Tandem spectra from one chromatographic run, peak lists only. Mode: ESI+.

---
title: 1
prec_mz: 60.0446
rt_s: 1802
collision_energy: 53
peaks:
  60.045: 100
  56.412: 1
  53.639: 1

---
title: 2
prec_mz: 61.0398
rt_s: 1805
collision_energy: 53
peaks:
  61.040: 100
  58.919: 2
  57.149: 2
  58.465: 2
  54.443: 2
  52.318: 2
  52.456: 2

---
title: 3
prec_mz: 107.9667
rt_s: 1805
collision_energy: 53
peaks:
  65.945: 100
  51.393: 89
  52.053: 88

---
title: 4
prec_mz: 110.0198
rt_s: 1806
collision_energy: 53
peaks:
  106.036: 100
  96.460: 94
  78.799: 90
  52.669: 77
  60.537: 76

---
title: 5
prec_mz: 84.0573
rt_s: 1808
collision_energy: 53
peaks:
  56.050: 100
  74.473: 40
  67.265: 37

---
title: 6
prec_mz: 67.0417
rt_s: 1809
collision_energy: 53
peaks:
  65.237: 100
  50.220: 94
  61.869: 94
  54.748: 85
  53.715: 80

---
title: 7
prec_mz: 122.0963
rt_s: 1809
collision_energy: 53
peaks:
  122.096: 100
  54.291: 36
  89.662: 36
  65.680: 33
  90.034: 33
  74.613: 31
  100.434: 31
  96.950: 31
  120.459: 29
  56.797: 27

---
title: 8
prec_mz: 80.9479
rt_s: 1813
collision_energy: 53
peaks:
  54.034: 100
  53.998: 12
  78.005: 4

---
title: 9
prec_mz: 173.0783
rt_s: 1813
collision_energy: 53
peaks:
  86.097: 100
  83.636: 45
  85.528: 45
  84.748: 39
  55.570: 36
  58.903: 35

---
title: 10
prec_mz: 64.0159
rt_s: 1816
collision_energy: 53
peaks:
  64.018: 100
  58.444: 81
  61.005: 68
  54.198: 62

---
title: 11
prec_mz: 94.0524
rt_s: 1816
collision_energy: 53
peaks:
  81.667: 100
  58.095: 84
  62.815: 82
  53.527: 80

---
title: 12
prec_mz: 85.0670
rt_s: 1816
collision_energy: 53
peaks:
  54.736: 100
  61.665: 94
  60.465: 91
  74.623: 89
  55.802: 83

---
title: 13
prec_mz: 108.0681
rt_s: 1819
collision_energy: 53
peaks:
  106.397: 100
  67.650: 95
  86.774: 86
  75.577: 86
  54.028: 84
  52.359: 75
  54.166: 74

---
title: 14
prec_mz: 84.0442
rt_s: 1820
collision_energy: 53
peaks:
  84.045: 100
  56.050: 14

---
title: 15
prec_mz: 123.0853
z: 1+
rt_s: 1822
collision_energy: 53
peaks:
  123.086: 100
  68.058: 11
  80.050: 10
  96.075: 8
  95.069: 7

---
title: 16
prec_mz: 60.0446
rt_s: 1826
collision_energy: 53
peaks:
  60.045: 100
  60.081: 32

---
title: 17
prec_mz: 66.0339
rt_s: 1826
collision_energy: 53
peaks:
  66.034: 100
  58.355: 9
  62.848: 8

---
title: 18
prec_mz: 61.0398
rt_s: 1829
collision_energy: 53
peaks:
  61.040: 100
  58.824: 2
  51.742: 2

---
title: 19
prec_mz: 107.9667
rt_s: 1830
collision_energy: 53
peaks:
  60.862: 100
  97.172: 99
  69.938: 96
  60.398: 92
  77.559: 91

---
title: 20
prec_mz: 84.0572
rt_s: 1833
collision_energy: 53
peaks:
  56.050: 100
  74.969: 35
  61.889: 34

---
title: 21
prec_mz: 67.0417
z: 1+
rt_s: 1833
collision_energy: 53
peaks:
  54.917: 100

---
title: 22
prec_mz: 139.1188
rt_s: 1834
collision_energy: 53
peaks:
  83.202: 100
  78.794: 95
  68.316: 86

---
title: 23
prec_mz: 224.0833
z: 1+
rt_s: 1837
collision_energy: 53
peaks:
  56.943: 100
  72.937: 89
  125.016: 64
  113.964: 51
  131.975: 39
  159.970: 19
  180.219: 17
  67.935: 14

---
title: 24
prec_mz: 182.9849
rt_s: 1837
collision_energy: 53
peaks:
  118.967: 100
  94.327: 87
  71.297: 83
  83.070: 83
  59.849: 72

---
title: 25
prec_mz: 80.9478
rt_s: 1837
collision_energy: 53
peaks:
  54.034: 100
  53.998: 18
  57.933: 4

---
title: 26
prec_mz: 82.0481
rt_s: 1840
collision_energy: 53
peaks:
  82.113: 100

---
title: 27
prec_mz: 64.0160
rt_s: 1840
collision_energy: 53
peaks:
  58.930: 100
  59.433: 84
  51.474: 75
  58.601: 73
  64.019: 72
  58.944: 70
  58.031: 69
  58.913: 67
  53.654: 63
  55.493: 62
  50.548: 61
  55.088: 61
  50.239: 58
  58.175: 58
  58.034: 57
  51.274: 57
  51.136: 56
  57.769: 55
  50.168: 55
  53.121: 54
  54.987: 54
  53.034: 51

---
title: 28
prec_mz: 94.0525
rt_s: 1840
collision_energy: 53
peaks:
  54.034: 100
  82.978: 56
  66.959: 49

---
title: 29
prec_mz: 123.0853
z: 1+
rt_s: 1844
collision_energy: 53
peaks:
  123.086: 100
  80.050: 17
  96.045: 11
  95.069: 9
  96.075: 9
  68.058: 8
  75.031: 7

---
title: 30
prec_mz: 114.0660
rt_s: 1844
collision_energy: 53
peaks:
  114.067: 100
  79.726: 74
  70.524: 56

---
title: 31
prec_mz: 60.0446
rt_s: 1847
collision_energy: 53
peaks:
  60.045: 100
  56.987: 1
  51.491: 1
  56.948: 1
  51.488: 1

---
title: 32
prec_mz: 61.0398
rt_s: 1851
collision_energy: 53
peaks:
  61.040: 100
  50.409: 3

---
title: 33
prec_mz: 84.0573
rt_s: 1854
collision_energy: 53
peaks:
  56.050: 100

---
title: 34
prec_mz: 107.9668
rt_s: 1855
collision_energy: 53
peaks:
  91.950: 100
  74.932: 48
  50.296: 47
  79.160: 40
  100.804: 38
  72.555: 38
  67.065: 36
  59.880: 33

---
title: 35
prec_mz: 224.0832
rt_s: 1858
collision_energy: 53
peaks:
  56.943: 100
  72.937: 83
  113.964: 63
  125.016: 62
  131.975: 30
  90.948: 23
  55.935: 16
  75.913: 12
  61.976: 10

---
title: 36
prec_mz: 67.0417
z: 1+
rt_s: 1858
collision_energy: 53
peaks:
  66.034: 100
  67.029: 71

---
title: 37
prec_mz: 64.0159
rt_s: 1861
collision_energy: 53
peaks:
  50.189: 100
  53.131: 99
  54.912: 94

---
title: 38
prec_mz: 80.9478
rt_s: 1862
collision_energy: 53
peaks:
  54.034: 100
  53.998: 17
  61.922: 4

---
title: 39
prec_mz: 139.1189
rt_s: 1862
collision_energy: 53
peaks:
  107.892: 100
  91.952: 90
  115.201: 90
  76.075: 86
  66.842: 82
  68.246: 77
  66.809: 74

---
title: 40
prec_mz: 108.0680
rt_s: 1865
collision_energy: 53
peaks:
  95.471: 100
  84.110: 82
  59.288: 71

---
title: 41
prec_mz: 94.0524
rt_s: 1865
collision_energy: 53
peaks:
  54.034: 100
  85.376: 78
  64.836: 74
  56.263: 61
  57.972: 60

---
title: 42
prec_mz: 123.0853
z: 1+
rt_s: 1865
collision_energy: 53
peaks:
  123.086: 100
  95.069: 15
  80.050: 10
  96.075: 9
  95.061: 8
  54.033: 7

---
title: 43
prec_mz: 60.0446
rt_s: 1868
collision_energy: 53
peaks:
  60.045: 100
  51.363: 1
  57.465: 1
  54.024: 1

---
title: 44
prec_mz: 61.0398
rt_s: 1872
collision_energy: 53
peaks:
  61.040: 100
  61.120: 2

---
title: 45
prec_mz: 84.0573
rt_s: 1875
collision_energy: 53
peaks:
  56.050: 100
  66.334: 24

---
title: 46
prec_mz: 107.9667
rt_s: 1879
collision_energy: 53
peaks:
  102.341: 100
  89.065: 90
  91.099: 88
  75.660: 84
  69.853: 79

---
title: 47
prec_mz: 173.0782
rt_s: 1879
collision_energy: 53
peaks:
  86.097: 100
  140.567: 52
  103.046: 51
  97.523: 49
  102.505: 45
  154.561: 44
  138.247: 43
  56.405: 40
  57.319: 34

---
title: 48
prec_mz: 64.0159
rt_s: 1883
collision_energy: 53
peaks:
  51.176: 100

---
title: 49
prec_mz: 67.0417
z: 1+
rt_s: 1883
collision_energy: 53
peaks:
  55.589: 100
  60.399: 88

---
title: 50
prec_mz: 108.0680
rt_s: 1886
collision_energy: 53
peaks:
  78.903: 100
  59.049: 92
  57.004: 92
  66.039: 88

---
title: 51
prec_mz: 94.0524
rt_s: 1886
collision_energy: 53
peaks:
  54.034: 100
  84.562: 94
  73.212: 83
  58.124: 79
  70.647: 75
  54.452: 71
  58.585: 69

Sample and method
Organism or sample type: Rattus norvegicus
MS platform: Thermo Q Exactive Orbitrap
Preparation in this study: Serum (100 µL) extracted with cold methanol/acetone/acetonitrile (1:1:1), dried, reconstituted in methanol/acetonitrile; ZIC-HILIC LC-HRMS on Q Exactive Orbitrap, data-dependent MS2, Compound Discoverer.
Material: serum
Dose: 15 mg/kg/day
Treatment: fluoxetine
Time: 3 weeks treatment
Health: control (group housed)
Data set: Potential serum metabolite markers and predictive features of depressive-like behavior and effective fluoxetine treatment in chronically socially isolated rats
